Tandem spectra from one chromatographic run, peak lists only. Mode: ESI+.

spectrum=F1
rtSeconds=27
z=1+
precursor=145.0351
122.0192, 100
121.9661, 39
84.9598, 37
97.0075, 10
62.9294, 6
102.9702, 6
72.0811, 5
103.9554, 2
104.0085, 2
126.9556, 2

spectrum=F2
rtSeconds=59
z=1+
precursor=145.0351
122.0192, 100
84.9598, 36
121.9661, 33
97.0076, 10
102.9702, 7
62.9295, 5
103.9553, 2
120.9810, 2
85.9630, 1
78.9972, 1

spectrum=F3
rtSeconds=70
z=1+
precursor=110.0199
87.0041, 100
96.0093, 10
72.9373, 8
67.0545, 8
77.9989, 5
81.0332, 3
81.0698, 3
82.0650, 3
83.0604, 3
94.0123, 2

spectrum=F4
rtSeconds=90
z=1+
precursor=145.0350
122.0191, 100
84.9597, 38
121.9660, 27
97.0075, 9
102.9701, 8
62.9294, 4
120.9809, 4
103.9554, 2
126.9560, 2
100.1117, 2

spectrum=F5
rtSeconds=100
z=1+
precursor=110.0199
87.0040, 100
96.0093, 8
67.0547, 6
72.9374, 5
77.9989, 5
82.0651, 4
83.0491, 3

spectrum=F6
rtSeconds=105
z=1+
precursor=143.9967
84.9598, 100
120.0235, 42
122.0192, 25
102.9702, 20
97.0075, 13
120.9809, 9
121.9662, 7
102.0128, 3
98.0962, 1
102.9482, 1

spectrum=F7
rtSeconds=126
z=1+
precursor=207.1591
84.9598, 100
143.9967, 34
102.9703, 18
125.9862, 15
120.9808, 7
115.9641, 3
165.1134, 2
149.0598, 2
162.0066, 2
125.9620, 1

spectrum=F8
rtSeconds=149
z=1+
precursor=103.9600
62.9294, 100
58.0655, 51
60.0813, 16
89.9521, 7

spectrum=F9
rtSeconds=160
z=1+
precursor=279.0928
279.0932, 100
219.0573, 25
81.0701, 6
140.9686, 6

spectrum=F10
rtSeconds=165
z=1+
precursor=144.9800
121.9661, 100
62.9294, 21
103.9556, 10
144.9820, 6
122.9696, 1

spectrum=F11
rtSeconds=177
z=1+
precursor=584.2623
299.1384, 100
286.1314, 29
227.1178, 10
300.1436, 4
271.1072, 4
269.1043, 4
271.1451, 3
287.1354, 3
213.1013, 3
258.9696, 2

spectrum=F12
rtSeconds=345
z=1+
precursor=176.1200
176.1184, 100
135.0916, 6
134.0712, 6
136.0871, 5
159.0914, 5
149.1063, 4
135.0028, 4
167.8573, 4
98.9327, 4
135.0432, 3

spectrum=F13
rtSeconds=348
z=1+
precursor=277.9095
90.9767, 100
167.9935, 17
69.0702, 7
94.0455, 4
107.0856, 4
114.0145, 3
77.0186, 3
59.9715, 3

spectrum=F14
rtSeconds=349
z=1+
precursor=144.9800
121.9660, 100
62.9294, 23
103.9555, 18
144.9820, 4
122.9696, 1
80.9394, 1

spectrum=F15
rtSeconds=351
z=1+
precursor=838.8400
226.9516, 100
158.9642, 52
90.9766, 48
362.9273, 16
430.9155, 3
348.8002, 2
525.3315, 2
240.9774, 2
227.9554, 2
92.9422, 1

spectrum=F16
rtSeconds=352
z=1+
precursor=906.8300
226.9516, 100
158.9641, 50
90.9765, 44
362.9271, 18
726.0536, 4
430.9174, 3
722.7199, 3
151.0555, 3
485.7904, 3
356.7916, 3

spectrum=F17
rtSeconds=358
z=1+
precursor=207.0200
115.9641, 100
133.9746, 34
184.0016, 12
165.9911, 7
116.9723, 6
156.9906, 6
113.9638, 2
165.1133, 2
138.9799, 2
190.0977, 1

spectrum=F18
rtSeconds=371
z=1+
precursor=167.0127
142.9668, 100
84.9597, 60
125.9641, 42
102.9482, 30
143.9652, 21
84.9377, 17
115.9640, 16
102.9702, 13
102.9562, 13
116.9719, 13

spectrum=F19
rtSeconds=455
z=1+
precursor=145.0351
122.0192, 100
84.9598, 35
121.9661, 21
97.0076, 10
62.9295, 6
102.9703, 5
120.9808, 4
126.9556, 2
78.9972, 2
104.0088, 1

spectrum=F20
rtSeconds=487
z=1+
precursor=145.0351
122.0192, 100
84.9598, 35
121.9662, 26
97.0074, 10
102.9701, 9
120.9808, 5
145.0353, 4
126.9554, 2
85.9630, 2
78.9970, 2

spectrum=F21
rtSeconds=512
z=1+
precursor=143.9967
84.9598, 100
120.0235, 29
122.0192, 25
102.9702, 23
120.9808, 11
97.0077, 10
121.9659, 5
143.9968, 2
78.9971, 1
102.0126, 1

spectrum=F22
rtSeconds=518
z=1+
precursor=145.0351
122.0192, 100
84.9598, 32
121.9660, 15
97.0073, 8
102.9701, 7
120.9807, 2
104.0084, 2
62.9295, 1
145.0363, 1
100.1117, 1

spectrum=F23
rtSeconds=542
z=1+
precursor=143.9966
84.9598, 100
120.0236, 33
122.0192, 25
102.9702, 21
97.0077, 11
120.9808, 9
121.9660, 7
78.9972, 3
56.9652, 2
125.9860, 1

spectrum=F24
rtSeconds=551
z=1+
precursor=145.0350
122.0192, 100
84.9597, 34
121.9661, 16
97.0075, 12
102.9701, 9
62.9294, 2
145.0352, 2
120.0227, 2
104.0085, 2
78.9971, 2

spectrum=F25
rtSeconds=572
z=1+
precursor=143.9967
84.9598, 100
120.0236, 29
122.0193, 27
102.9703, 23
97.0077, 11
120.9808, 10
121.9663, 5
56.9652, 2
102.0130, 2
143.9969, 2

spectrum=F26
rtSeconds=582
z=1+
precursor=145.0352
122.0193, 100
84.9598, 32
121.9662, 14
97.0077, 10
102.9702, 9
120.9811, 3
78.9975, 2
62.9296, 2
104.0091, 1
85.9629, 1

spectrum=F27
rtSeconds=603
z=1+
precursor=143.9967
84.9599, 100
122.0193, 81
120.0237, 68
79.0181, 51
121.9660, 42
88.0232, 39
97.0078, 25
102.9703, 19
60.9581, 16
120.9810, 9

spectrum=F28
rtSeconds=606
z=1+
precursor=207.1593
84.9598, 100
143.9968, 34
102.9703, 19
125.9862, 18
120.9809, 8
162.0077, 3
149.0597, 2
104.0971, 1
115.9641, 1
90.0690, 1

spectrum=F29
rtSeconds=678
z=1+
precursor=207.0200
115.9641, 100
133.9746, 38
184.0019, 11
156.9908, 8
165.9907, 7
116.9716, 5
138.9801, 2
125.9716, 1
74.9379, 1
90.9133, 1

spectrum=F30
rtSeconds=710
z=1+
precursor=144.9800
121.9662, 100
62.9295, 20
103.9555, 13
120.9649, 4
117.9694, 3
132.9829, 3

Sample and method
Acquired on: Q Exactive
Study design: A practice dataset for characterizing human fecal extracts. Feces were resuspended in different solvents (acetonitrile or methanol) at two concentrations (5 and 50), with solvent controls, blank injections, washes and a standard mix.
Sample: run type: blank
Study: Fecal characterization test dataset
